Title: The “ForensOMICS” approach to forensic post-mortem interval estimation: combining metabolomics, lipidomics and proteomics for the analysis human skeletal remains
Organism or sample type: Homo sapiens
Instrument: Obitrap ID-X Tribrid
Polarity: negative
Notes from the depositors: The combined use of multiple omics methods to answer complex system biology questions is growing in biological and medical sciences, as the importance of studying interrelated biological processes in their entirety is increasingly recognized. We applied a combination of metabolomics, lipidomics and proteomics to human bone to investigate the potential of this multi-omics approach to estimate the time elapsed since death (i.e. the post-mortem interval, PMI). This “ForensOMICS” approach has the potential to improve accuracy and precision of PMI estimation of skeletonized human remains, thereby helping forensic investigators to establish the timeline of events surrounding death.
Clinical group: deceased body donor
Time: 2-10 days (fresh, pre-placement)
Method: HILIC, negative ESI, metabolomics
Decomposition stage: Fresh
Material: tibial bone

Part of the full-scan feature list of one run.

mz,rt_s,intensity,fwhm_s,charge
670.625,657,3.8e4,4,-
739.655,658,5.9e4,5,1
706.669,659,4.0e4,9,1
946.775,660,4.2e4,7,-
790.651,660,3.2e4,4,-
731.596,660,3.4e4,4,1
945.772,661,6.5e4,7,-
969.771,661,4.8e4,10,1
624.791,663,3.0e4,42,-
512.876,663,3.0e4,7,-
995.785,664,3.2e4,6,-
794.721,666,7.7e4,6,1
694.669,666,4.1e4,4,1
810.708,666,3.4e4,5,1
820.736,667,1.1e5,6,1
937.763,667,4.6e4,10,-
566.901,667,3.5e4,28,-
784.693,667,3.3e4,4,1
927.738,667,3.1e4,9,-
377.299,668,3.2e4,127,-
848.809,668,3.0e4,37,-
964.786,669,1.1e5,13,-
560.884,669,4.1e4,83,-
774.805,669,3.8e4,39,-
768.705,669,8.0e4,6,1
724.680,669,6.3e4,5,1
955.755,669,4.4e4,10,1
758.676,669,3.8e4,6,1
798.716,669,3.5e4,4,1
751.408,669,2.9e4,26,-
837.726,670,3.9e4,8,1
628.871,670,3.8e4,40,-
836.723,672,5.1e4,7,-
509.350,672,4.7e4,30,-
965.789,672,4.5e4,12,-
954.758,672,5.3e4,13,-
644.849,673,1.4e5,81,-
650.367,673,4.3e4,40,-
990.797,675,4.3e4,31,1
933.572,675,3.1e4,20,-
395.264,675,2.9e4,30,-
650.866,677,1.1e5,79,-
577.865,677,2.9e4,82,-
727.387,677,2.9e4,26,-
780.823,677,5.8e4,48,-
649.371,677,3.6e4,24,-
840.562,677,3.3e4,13,-
512.876,677,3.0e4,23,-
409.289,678,4.1e4,22,-
786.840,678,4.0e4,40,-
957.646,678,3.8e4,31,1
903.598,678,3.7e4,19,-
853.605,678,3.1e4,7,-
364.876,678,2.9e4,62,-
632.807,678,2.9e4,41,-
820.736,679,5.8e4,5,1
824.617,679,4.4e4,44,-
484.329,680,3.7e4,15,-
439.282,680,8.5e4,31,1
827.583,680,7.7e4,22,1
919.597,680,5.5e4,47,1
912.678,680,4.7e4,15,-
466.301,680,3.7e4,28,-
720.408,680,3.4e4,29,-
837.727,680,3.4e4,4,1
883.596,680,3.0e4,9,-
875.611,681,9.4e4,15,-
910.680,681,9.1e4,23,-
517.298,681,6.9e4,64,-
530.368,681,6.7e4,60,-
834.755,681,5.5e4,4,1
946.649,681,4.8e4,11,-
845.633,681,4.8e4,42,-
936.696,681,4.1e4,13,-
852.603,681,3.9e4,14,-
681.506,681,3.6e4,20,-
916.669,681,3.2e4,26,1
904.602,681,2.9e4,10,-
808.737,681,2.9e4,6,1
634.820,681,8.0e4,64,-
447.907,681,3.4e4,64,-
855.558,682,5.2e4,20,1
836.722,682,4.8e4,6,-
606.322,682,4.2e4,54,-
822.611,682,1.4e5,41,1
368.245,682,1.3e5,67,-
909.677,682,1.2e5,16,-
825.584,682,1.2e5,22,-
483.326,682,1.0e5,30,-
911.677,682,9.6e4,18,-
844.631,682,7.5e4,51,-
945.644,682,6.8e4,15,-
944.621,682,5.5e4,15,-
937.699,682,3.6e4,15,-
946.613,682,3.5e4,7,1
987.693,682,3.4e4,14,1
1087.748,682,3.2e4,20,-
762.455,682,3.2e4,11,-
633.342,682,3.0e4,11,-
1091.844,682,3.0e4,22,1
421.279,682,2.9e4,57,-
673.391,682,2.9e4,25,-
894.649,683,7.3e4,15,1
782.721,683,3.5e4,5,1
508.348,683,9.9e4,54,-
462.878,683,3.7e4,80,-
642.834,683,3.4e4,43,-
998.687,683,3.3e4,19,-
812.732,684,3.0e4,4,1
638.831,685,6.8e4,79,-
370.885,685,6.6e4,83,-
506.860,685,4.9e4,70,-
494.834,685,4.5e4,61,-
636.820,685,4.1e4,27,-
530.865,685,3.6e4,51,-
704.807,685,3.4e4,35,-
770.794,686,4.1e4,40,-
714.841,686,3.2e4,38,-
436.875,689,1.4e5,84,-
458.860,691,3.8e4,87,-
515.895,693,3.7e4,84,-
395.907,694,3.0e4,71,-
838.738,694,5.1e4,5,1
374.905,696,1.0e5,83,-
874.783,696,3.1e4,9,1
796.737,698,4.2e4,5,1
752.711,698,4.0e4,5,1
358.859,699,3.6e4,65,-
594.836,702,3.7e4,34,-
496.831,702,3.2e4,45,-
500.848,703,3.9e4,56,-
442.892,704,1.1e5,80,-
718.853,704,6.9e4,17,-
646.853,704,4.3e4,18,-
919.597,704,4.1e4,10,-
1045.701,704,3.9e4,15,-
937.700,704,2.9e4,11,-
799.592,704,5.4e4,11,-
411.268,704,5.0e4,16,-
574.847,704,4.3e4,61,-
776.811,704,3.8e4,17,-
1078.838,704,3.0e4,16,-
855.558,705,4.2e4,13,-
441.279,705,3.8e4,13,-
944.621,705,3.8e4,10,-
838.781,705,2.9e4,16,-
526.848,705,3.7e4,83,-
466.301,705,3.4e4,14,-
656.883,706,3.9e4,17,-
409.289,706,3.7e4,16,-
564.818,706,3.4e4,18,-
640.837,706,9.5e4,68,-
945.644,706,7.7e4,12,1
823.616,706,7.2e4,14,1
895.652,706,4.8e4,11,1
991.637,706,2.9e4,11,-
909.677,707,1.2e5,13,1
827.583,707,7.3e4,13,-
977.757,707,6.9e4,12,1
980.761,707,3.0e4,13,-
848.767,708,6.9e4,6,1
1119.882,708,4.5e4,12,-
856.560,708,3.0e4,10,-
566.833,708,8.4e4,68,-
826.586,708,7.7e4,14,-
702.807,708,6.1e4,61,-
903.599,708,4.6e4,12,1
822.751,708,3.3e4,5,1
838.738,708,3.2e4,5,1
648.368,709,7.0e4,16,-
430.858,709,6.5e4,73,-
754.547,709,5.7e4,13,-
630.807,709,4.3e4,16,-
568.833,709,4.0e4,71,-
998.686,709,3.7e4,9,-
362.871,709,3.7e4,83,-
852.603,709,3.5e4,13,-
376.902,709,3.4e4,60,-
698.794,709,3.3e4,17,-
781.573,709,3.1e4,14,1
626.790,709,3.0e4,15,-
1027.686,709,2.9e4,7,-
696.788,709,2.9e4,10,-
572.849,709,1.2e5,70,-
394.261,709,1.1e5,18,-
712.836,709,1.1e5,70,-
766.780,709,3.1e4,15,-
911.677,710,8.1e4,13,1
498.846,710,7.5e4,77,-
894.650,710,6.7e4,12,-
502.857,710,4.8e4,95,-
504.863,710,1.4e5,77,-
588.895,710,7.0e4,80,-
936.697,710,4.0e4,11,-
997.683,710,3.7e4,16,-
987.693,710,3.0e4,12,-
979.759,711,4.2e4,11,-
828.585,711,3.9e4,13,-
700.795,711,3.0e4,13,-
857.557,711,2.9e4,12,-
510.879,712,8.3e4,71,-
578.866,712,6.5e4,70,-
708.824,712,6.2e4,16,-
426.846,712,4.8e4,44,-
438.872,712,5.8e4,78,-
706.818,712,5.7e4,77,-
562.820,712,4.7e4,24,-
498.914,712,3.5e4,63,-
520.908,713,1.1e5,83,-
850.783,721,2.9e4,5,1
462.878,726,3.4e4,20,-
430.858,727,6.0e4,20,-
447.907,727,3.3e4,21,1
642.834,727,3.2e4,16,-
358.859,727,3.9e4,19,-
444.889,727,3.3e4,18,-
780.742,727,2.9e4,6,1
644.848,728,1.3e5,17,-
500.848,728,5.0e4,17,-
492.897,728,4.1e4,20,-
560.884,728,3.4e4,18,-
632.806,728,3.2e4,16,-
624.791,728,3.1e4,16,-
650.866,728,1.2e5,17,-
498.845,728,7.2e4,19,-
718.853,728,7.1e4,16,1
780.823,728,4.8e4,16,-
426.846,728,4.6e4,19,-
770.794,728,4.0e4,15,-
698.794,728,3.8e4,15,-
504.862,729,1.5e5,19,-
588.895,729,7.9e4,17,-
412.121,729,7.5e4,19,-
702.807,729,5.9e4,16,-
630.807,729,4.2e4,16,-
430.926,729,3.1e4,20,-
706.818,730,5.8e4,17,-
570.843,730,5.4e4,20,-
512.876,730,2.9e4,16,-
568.834,730,4.8e4,17,-
704.808,730,3.6e4,15,-
692.778,730,3.4e4,14,-
776.811,731,3.9e4,15,-
432.863,731,3.5e4,16,-
494.833,731,4.9e4,18,-
530.865,731,3.0e4,19,-
564.818,732,3.4e4,16,-
520.908,733,1.2e5,19,1
508.347,733,8.5e4,15,-
774.804,733,4.4e4,16,-
442.892,734,9.9e4,19,-
394.261,734,8.8e4,16,-
510.879,734,7.7e4,18,-
483.326,734,7.6e4,14,-
530.368,734,5.5e4,17,1
638.830,734,5.4e4,19,-
648.368,734,5.2e4,16,-
946.648,734,5.0e4,14,-
726.384,734,4.3e4,16,1
831.560,734,4.0e4,16,1
684.337,734,3.8e4,17,-
489.285,734,3.7e4,24,-
997.683,734,3.5e4,9,-
755.544,734,3.5e4,16,-
828.584,734,3.3e4,16,1
911.677,735,9.7e4,14,-
438.872,735,5.5e4,19,-
874.612,735,4.2e4,16,-
681.506,735,3.1e4,13,1
566.832,735,8.4e4,17,-
894.649,735,6.9e4,15,1
482.331,735,6.4e4,15,-
978.760,735,5.6e4,8,1
562.820,735,5.5e4,16,-
636.820,735,4.1e4,15,2
786.840,735,3.8e4,14,-
696.788,735,3.0e4,13,-
526.848,735,3.0e4,19,-
1005.796,735,3.0e4,20,-
753.545,736,6.5e4,14,1
466.301,736,3.1e4,14,-
852.602,736,2.9e4,14,1
909.677,737,1.3e5,14,1
825.584,737,1.1e5,15,1
572.849,737,1.1e5,17,1
795.592,737,1.1e5,14,1
640.837,737,8.9e4,17,-
712.836,737,8.9e4,16,-
439.282,737,8.0e4,15,1
945.645,737,7.9e4,9,-
708.824,737,7.0e4,15,-
634.820,737,7.0e4,16,-
506.860,737,5.6e4,18,-
912.678,737,5.0e4,14,1
684.423,737,4.7e4,15,1
936.696,737,4.3e4,14,1
987.693,737,4.0e4,5,-
903.599,737,4.0e4,10,1
1119.882,737,3.9e4,17,-
998.686,737,3.8e4,15,-
798.592,737,3.8e4,13,1
600.373,737,3.7e4,16,1
916.669,737,3.7e4,7,1
844.797,737,3.3e4,8,-
484.328,737,3.1e4,13,-
1091.843,737,2.9e4,8,1
709.361,737,2.9e4,8,1
650.367,737,2.9e4,9,-
873.607,737,6.0e4,17,-
411.268,737,5.0e4,15,-
409.289,737,4.0e4,14,-
1104.875,737,3.7e4,7,-
838.781,737,3.6e4,14,-
598.852,737,2.9e4,17,-
436.875,738,1.4e5,20,-
977.757,738,7.5e4,9,-
646.853,738,5.0e4,16,-
656.883,738,4.1e4,16,-
376.902,738,3.8e4,19,-
364.876,738,3.5e4,19,-
823.619,738,3.4e4,13,1
700.795,738,2.9e4,14,-
374.905,738,1.0e5,20,-
578.866,738,7.9e4,16,-
370.885,738,6.7e4,20,-
797.591,738,6.6e4,13,-
606.322,738,4.3e4,16,-
896.653,738,3.3e4,13,-
848.810,738,3.0e4,15,-
441.279,740,2.9e4,13,-
496.831,740,2.9e4,18,-
359.261,744,4.4e4,9,1
927.762,746,4.7e4,6,1
901.746,746,4.7e4,6,1
1053.881,750,3.3e4,7,1
358.859,754,4.3e4,20,-
848.810,754,3.5e4,17,-
574.847,754,5.0e4,18,-
702.807,755,6.6e4,17,-
438.872,755,5.4e4,20,-
504.863,755,1.4e5,20,1
520.908,755,1.2e5,20,-
362.871,755,3.5e4,21,-
512.876,755,3.4e4,15,-
700.794,755,3.4e4,17,-
998.685,755,2.9e4,18,-
428.843,757,3.0e4,19,-
706.818,758,5.2e4,18,-
430.926,758,4.0e4,21,-
786.840,758,3.8e4,17,-
770.794,758,4.5e4,17,-
444.890,758,4.0e4,18,-
530.865,758,3.9e4,20,-
634.820,759,8.2e4,18,-
640.837,759,8.9e4,18,1
442.892,760,1.1e5,20,-
714.841,760,3.0e4,16,-
727.387,760,3.0e4,11,1
572.849,760,1.3e5,18,1
650.866,760,1.2e5,18,-
630.807,760,5.7e4,17,-
500.849,760,4.9e4,18,-
776.811,760,4.8e4,17,-
502.856,760,3.4e4,23,-
760.764,760,3.0e4,12,-
409.289,761,5.1e4,15,-
526.848,761,3.4e4,20,-
498.914,761,2.9e4,19,-
570.843,762,5.3e4,21,-
646.853,762,4.9e4,17,-
426.846,762,4.5e4,19,-
594.836,762,3.8e4,15,-
656.883,762,3.7e4,18,-
432.863,762,3.5e4,18,-
509.350,762,3.5e4,13,-
624.791,762,3.1e4,16,-
366.873,762,3.0e4,10,-
977.757,762,1.1e5,9,1
712.836,762,9.2e4,17,-
483.326,762,9.0e4,15,-
566.833,762,7.6e4,18,-
726.385,762,5.0e4,17,-
411.268,762,4.4e4,16,-
698.794,762,4.2e4,15,-
684.337,762,3.4e4,16,-
466.301,762,3.3e4,15,-
826.587,762,3.2e4,16,-
628.801,762,3.1e4,17,-
764.775,762,3.0e4,17,-
510.879,763,9.3e4,18,-
753.545,763,7.9e4,15,-
578.866,763,7.1e4,17,-
708.824,763,7.1e4,17,-
562.820,763,6.7e4,17,-
648.368,763,6.2e4,9,-
873.608,763,5.5e4,16,1
831.560,763,5.1e4,10,-
755.544,763,4.9e4,9,-
936.696,763,4.5e4,9,-
560.884,763,3.4e4,19,-
